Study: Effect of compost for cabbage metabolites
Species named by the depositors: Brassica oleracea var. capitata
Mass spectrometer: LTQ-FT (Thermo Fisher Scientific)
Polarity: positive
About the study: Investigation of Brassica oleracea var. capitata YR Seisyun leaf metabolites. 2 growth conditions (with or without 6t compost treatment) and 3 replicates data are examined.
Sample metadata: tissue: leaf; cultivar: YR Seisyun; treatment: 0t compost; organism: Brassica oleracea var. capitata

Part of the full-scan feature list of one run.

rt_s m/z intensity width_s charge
1362 248.063 1.6e4 7 -
1363 540.946 4.6e4 34 -
1363 495.113 2.4e4 33 -
1363 641.269 1.6e4 13 -
1365 189.017 1.3e4 33 -
1366 541.280 2.0e4 33 -
1366 224.185 1.8e4 23 -
1366 1140.653 1.4e4 13 -
1366 294.264 1.3e4 20 -
1366 117.590 1.2e4 43 -
1366 304.645 1.1e4 11 -
1366 199.029 1.1e4 9 -
1366 1102.631 9.0e3 9 -
1368 266.232 4.8e4 61 -
1368 470.356 2.7e4 35 -
1368 551.351 2.5e4 30 -
1368 380.036 1.7e4 22 -
1368 1123.599 1.2e4 30 -
1368 379.043 1.1e4 26 -
1369 772.265 2.8e4 8 -
1369 1125.683 2.4e4 35 -
1369 781.328 1.5e4 9 -
1369 195.087 8.9e3 16 -
1371 223.513 1.4e4 20 -
1371 376.060 8.4e3 8 -
1372 963.461 3.3e4 13 2
1372 351.154 3.1e4 8 -
1372 161.559 1.7e4 8 -
1375 500.177 3.3e4 13 -
1375 635.145 3.1e4 10 -
1375 914.348 2.8e4 15 1
1375 914.318 2.6e4 13 1
1375 314.100 1.6e4 10 -
1375 649.142 1.5e4 10 -
1377 411.139 4.3e4 10 -
1377 314.107 3.5e4 13 -
1377 683.124 3.5e4 12 1
1377 153.047 3.0e4 16 -
1377 681.127 2.9e4 13 -
1377 153.049 2.8e4 10 -
1377 716.229 2.8e4 10 -
1377 161.562 2.8e4 6 -
1377 314.102 2.0e4 7 -
1377 324.131 1.7e4 16 -
1377 1119.654 1.0e4 48 -
1379 962.959 3.3e4 15 1
1379 633.168 2.5e4 13 -
1379 869.270 2.3e4 16 -
1379 161.560 2.1e4 7 -
1379 394.109 1.0e4 13 -
1379 223.508 1.0e4 21 -
1381 660.239 4.7e4 10 -
1382 188.020 1.8e4 12 -
1382 189.018 9.7e3 36 -
1382 405.208 9.6e3 24 -
1384 355.146 1.1e4 17 -
1385 612.207 2.3e4 54 -
1385 320.106 1.7e4 17 -
1385 324.207 1.1e4 16 -
1385 355.142 9.5e3 17 -
1385 304.636 9.2e3 14 -
1387 266.232 4.7e4 22 -
1387 320.110 2.5e4 17 -
1387 494.109 1.7e4 9 -
1387 811.903 1.5e4 17 -
1387 692.265 1.2e4 9 -
1391 189.017 1.1e4 36 -
1392 198.185 1.2e4 19 -
1392 239.211 1.1e4 21 -
1392 1102.620 1.0e4 26 -
1394 493.117 1.4e4 11 -
1396 382.029 2.4e4 28 -
1396 386.133 1.3e4 7 -
1396 531.135 8.5e3 10 -
1398 265.586 4.5e4 10 -
1398 265.580 4.2e4 7 -
1398 532.166 3.4e4 12 -
1398 532.183 2.6e4 10 -
1398 1363.510 2.5e4 7 1
1398 224.185 2.3e4 17 -
1398 386.123 1.9e4 7 -
1398 469.347 1.2e4 54 -
1398 265.589 1.2e4 12 -
1401 336.100 1.3e4 8 -
1401 613.211 9.8e3 17 -
1404 425.098 2.9e4 12 -
1404 1005.934 2.4e4 13 -
1404 195.520 1.7e4 8 -
1404 471.148 1.6e4 10 -
1404 142.097 1.3e4 42 -
1404 189.018 1.1e4 34 -
1404 408.077 1.1e4 13 -
1406 381.035 2.7e4 29 -
1406 408.060 2.0e4 8 -
1406 1146.751 1.8e4 105 -
1406 353.131 1.7e4 10 -
1408 526.142 3.1e4 7 -
1408 1495.793 1.8e4 162 -
1408 1119.652 1.2e4 54 -
1408 380.037 1.2e4 17 -
1408 1101.734 9.0e3 30 -
1409 304.646 1.0e4 34 -
1411 541.280 1.7e4 12 -
1413 249.206 1.7e4 20 -
1413 811.903 1.2e4 17 -
1415 495.113 1.9e4 25 -
1415 195.087 9.8e3 25 -
1418 475.180 4.0e4 8 -
1418 742.219 3.4e4 10 1
1418 501.153 3.3e4 11 -
1418 492.207 3.1e4 8 -
1418 381.035 2.9e4 11 -
1418 742.240 2.9e4 11 1
1418 199.029 1.1e4 15 -
1419 540.928 1.1e4 27 -
1421 391.284 9.1e3 27 -
1423 224.185 2.1e4 21 -
1428 308.000 1.4e4 13 -
1428 380.036 1.2e4 14 -
1428 812.417 1.2e4 36 -
1428 405.200 8.4e3 27 -
1431 1147.756 1.6e4 12 -
1433 726.359 2.6e4 21 -
1433 188.016 2.0e4 20 -
1434 249.206 1.5e4 15 -
1436 224.185 1.6e4 17 -
1436 377.032 1.4e4 15 -
1438 811.400 3.0e4 20 -
1438 188.019 1.8e4 22 -
1438 189.018 1.2e4 40 -
1438 1132.737 8.7e3 43 -
1440 405.059 2.9e4 6 -
1440 381.035 2.6e4 24 -
1440 612.289 1.1e4 31 -
1446 531.170 4.4e4 10 -
1446 772.265 3.2e4 12 -
1446 541.280 2.8e4 10 -
1446 142.097 1.1e4 25 -
1448 308.000 1.5e4 19 -
1448 1104.703 9.1e3 24 -
1450 381.035 2.9e4 30 -
1450 502.080 2.0e4 18 -
1450 198.185 1.0e4 21 -
1452 188.020 1.4e4 25 -
1452 540.604 1.0e4 15 -
1452 810.452 8.9e3 107 2
1453 474.233 3.1e4 8 -
1453 224.185 2.0e4 23 -
1453 559.362 1.1e4 66 -
1455 382.029 2.7e4 21 -
1455 199.029 8.7e3 21 -
1458 903.291 4.3e4 12 1
1458 1144.384 2.4e4 10 1
1458 324.207 1.2e4 28 -
1460 611.277 9.4e3 10 -
1462 578.126 1.7e4 7 -
1462 833.517 1.4e4 28 -
1462 1119.652 1.2e4 42 -
1464 811.401 3.2e4 53 -
1465 189.018 1.2e4 20 -
1465 195.087 1.1e4 42 -
1467 235.173 8.4e3 55 -
1469 457.290 2.7e4 11 -
1471 249.206 2.0e4 46 -
1471 1140.653 1.6e4 53 -
1471 309.997 1.5e4 57 -
1471 1102.622 8.8e3 77 -
1471 304.646 8.5e3 43 -
1475 178.034 2.5e4 7 -
1475 1495.795 1.4e4 33 -
1476 810.874 4.2e4 826 -
1476 810.937 1.4e4 84 -
1476 171.091 1.2e4 13 -
1476 142.097 1.1e4 38 -
1478 178.035 4.3e4 7 -
1478 382.029 2.2e4 19 -
1480 223.508 1.1e4 53 -
1482 188.017 2.1e4 57 -
1482 559.362 1.0e4 52 -
1484 198.185 1.2e4 13 -
1484 1123.600 9.3e3 38 -
1486 188.019 2.2e4 52 -
1486 189.017 1.5e4 38 -
1488 266.232 4.2e4 25 -
1488 224.185 1.8e4 18 -
1493 378.039 4.5e4 318 -
1493 382.029 2.7e4 33 -
1493 249.206 1.4e4 17 -
1495 381.035 2.5e4 42 -
1495 117.590 1.1e4 15 -
1499 1495.804 1.8e4 78 -
1499 308.000 1.3e4 15 -
1501 625.162 3.0e4 7 -
1501 528.179 2.8e4 9 -
1501 188.019 1.9e4 21 -
1503 266.232 4.7e4 66 -
1503 818.394 9.8e3 27 -
1505 470.356 2.8e4 103 -
1505 380.022 2.2e4 107 -
1505 188.016 2.1e4 27 -
1507 198.185 1.4e4 33 -
1508 611.147 1.9e4 9 -
1508 224.185 1.6e4 19 -
1508 1102.619 9.6e3 16 -
1511 978.296 3.3e4 12 -
1511 223.505 1.0e4 44 -
1511 405.460 8.9e3 49 -
1513 978.263 4.5e4 12 1
1513 368.615 3.7e4 8 -
1513 368.605 3.6e4 8 2
1513 368.609 2.4e4 10 2
1513 1090.352 1.6e4 10 -
1513 812.418 1.2e4 53 -
1515 737.163 1.4e4 7 -
1517 457.206 2.1e4 7 -
1517 1104.703 1.2e4 67 -
1519 308.000 1.8e4 20 -
1519 142.097 1.3e4 44 -
1520 677.207 2.7e4 10 -
1520 811.902 1.5e4 26 -
1520 380.038 1.5e4 5 -
1522 1147.756 1.3e4 33 -
1525 195.087 9.1e3 31 -
1527 541.280 1.7e4 10 -
1527 1119.650 1.1e4 57 -
1527 223.507 1.0e4 14 -
1527 267.236 9.7e3 15 -
1527 610.304 9.5e3 31 -
1527 304.645 8.9e3 29 -
1527 188.021 8.7e3 41 -
1530 324.207 8.4e3 25 -
1532 707.203 3.7e4 10 -
1532 948.257 3.0e4 10 -
1532 353.610 2.5e4 7 -
1532 948.291 2.5e4 12 -
1532 380.036 1.2e4 8 -
1534 353.601 1.9e4 10 -
1536 459.305 2.2e4 6 -
1536 249.206 2.0e4 32 -
1536 189.018 1.1e4 42 -
1536 142.097 9.9e3 15 -
1539 188.019 2.2e4 58 -
1539 224.185 1.8e4 19 -
1539 199.029 1.3e4 20 -
1540 850.544 1.4e4 12 -
1540 189.019 8.9e3 31 -
1542 1118.764 1.0e4 104 -
1542 469.339 9.0e3 35 -
1544 117.590 1.3e4 27 -
1544 610.305 8.7e3 14 -
1546 978.322 1.9e4 17 -
1546 469.347 1.2e4 46 -
1547 381.035 3.1e4 14 -
1547 541.281 2.5e4 38 -
1547 308.000 1.4e4 29 -
1547 309.997 1.3e4 15 -
1549 382.029 2.7e4 35 -
1549 198.185 1.1e4 25 -
1554 551.852 2.2e4 75 -
1554 304.646 9.8e3 19 -
1554 540.939 9.6e3 22 -
1556 707.217 3.0e4 13 -
1556 117.590 1.3e4 25 -
1556 405.201 1.1e4 22 -
1556 559.363 9.5e3 22 -
1559 495.113 2.0e4 17 -
1559 188.017 2.0e4 57 -
1561 1101.764 8.5e3 36 -
1562 306.097 2.1e4 8 -
1562 189.017 1.2e4 23 -
1562 540.603 1.1e4 27 -
1565 381.035 2.8e4 24 -
1567 224.185 1.7e4 37 -
1567 308.000 1.5e4 28 -
1567 539.625 1.3e4 21 -
1567 1123.598 1.2e4 42 -
1569 382.029 2.3e4 20 -
1569 188.019 2.2e4 52 -
1569 495.114 2.0e4 14 -
1569 610.210 1.6e4 77 -
1569 249.206 1.5e4 28 -
1574 811.878 1.0e4 42 -
1576 142.097 1.2e4 49 -
1576 469.340 8.4e3 64 -
1579 382.029 2.2e4 14 -
1579 309.997 9.5e3 12 -
1580 1121.730 2.0e4 39 -
1582 811.918 4.3e4 215 -
1582 308.000 1.2e4 24 -
1584 117.589 1.3e4 86 -
1584 117.590 1.2e4 34 -
1584 304.646 1.1e4 25 -
1584 811.439 1.0e4 20 -
1586 249.206 1.5e4 25 -
1586 1101.734 1.2e4 27 -
1586 223.503 1.1e4 45 -
1588 189.015 1.6e4 108 -
1588 189.017 1.2e4 49 -
1589 224.185 4.3e4 14 -
1589 1495.805 1.7e4 59 -
1592 493.116 1.9e4 23 -
1592 309.997 1.2e4 17 -
1594 625.162 2.3e4 7 -
1596 381.035 2.6e4 13 -
1596 528.179 2.2e4 7 -
1596 551.852 2.2e4 31 -
1598 382.029 2.7e4 27 -
1599 188.016 2.1e4 52 -
1599 495.113 1.8e4 15 -
1599 189.018 1.1e4 11 -
1599 559.362 1.0e4 60 -
1599 241.074 9.7e3 46 -
1599 726.327 8.8e3 25 -
1599 1104.702 8.6e3 19 -
1601 266.232 4.6e4 87 -
1601 737.194 3.4e4 10 1
1601 470.356 2.6e4 32 -
1607 143.117 8.4e3 10 -
1609 189.017 1.2e4 24 -
1609 195.087 1.1e4 46 -
1611 834.521 9.2e3 60 -
1615 944.380 2.2e4 8 -
1615 309.997 1.6e4 23 -
1615 405.447 1.3e4 34 -
1616 336.107 4.5e4 8 -
1616 353.134 4.3e4 8 -
1616 812.418 1.3e4 27 -
1619 416.246 2.2e4 10 -
1619 833.517 1.9e4 104 -
1619 142.097 9.8e3 37 -
1619 304.645 9.6e3 39 -
1621 188.020 1.6e4 32 -
1621 249.206 1.5e4 11 -
1621 199.029 1.3e4 71 -
1621 266.227 9.1e3 73 -
1623 382.029 2.3e4 12 -
1625 612.289 1.1e4 71 -
1626 224.185 2.1e4 33 -
1628 811.902 1.9e4 24 -
1628 810.452 1.0e4 41 -
1630 267.236 9.7e3 22 -
1633 380.036 1.7e4 52 -
1633 1102.623 1.1e4 76 -
1633 223.500 9.5e3 31 -
1635 1147.755 1.4e4 44 -
1635 198.185 1.1e4 39 -
1640 382.029 2.5e4 17 -
1640 610.295 1.2e4 20 -
1640 223.497 8.9e3 19 -
1642 565.036 4.0e4 10 -
1642 381.035 3.4e4 39 -
1642 308.000 1.7e4 80 -
1642 850.543 1.4e4 60 -
1642 199.029 1.2e4 27 -
1642 195.087 9.7e3 15 -
1648 188.019 2.2e4 46 -
1648 737.228 1.8e4 8 -
1648 540.604 1.1e4 56 -
1650 188.016 2.2e4 46 -
1650 189.017 1.2e4 25 -
1650 812.420 1.2e4 17 -
1650 1118.763 1.1e4 11 -
1654 834.407 1.1e4 15 -
1654 469.339 9.0e3 56 -
1655 382.029 2.6e4 45 -
1655 309.997 1.8e4 44 -
1655 380.036 1.3e4 14 -
1657 381.035 3.2e4 19 -
1657 1104.701 1.1e4 35 -
1660 199.029 1.4e4 17 -
1660 1124.607 8.6e3 43 -
1662 188.016 2.1e4 25 -
1662 1102.622 8.7e3 36 -
1665 189.016 1.5e4 90 -
1667 249.206 1.9e4 31 -
1667 117.589 1.3e4 62 -
1669 834.520 1.1e4 62 -
1674 811.401 2.8e4 80 -
1674 818.412 2.4e4 70 -
1674 224.185 2.0e4 14 -
1677 405.201 9.0e3 35 -
1677 117.590 9.0e3 9 -
1679 223.497 9.9e3 16 -
1679 405.208 9.4e3 17 -
1679 188.021 9.1e3 22 -
1681 381.035 3.0e4 17 -
1681 188.017 2.2e4 25 -
1681 540.928 8.4e3 14 -
1683 308.000 1.6e4 20 -
1683 812.419 1.2e4 14 -
1683 811.440 8.8e3 85 -
1683 811.877 8.4e3 68 -
1684 117.590 1.3e4 31 -
1689 224.185 1.5e4 21 -
1689 189.018 1.4e4 41 -
1689 726.326 8.5e3 114 -
1691 382.029 2.0e4 12 -
1691 249.206 1.9e4 15 -
1693 188.019 2.3e4 46 -
1693 810.436 1.8e4 41 -
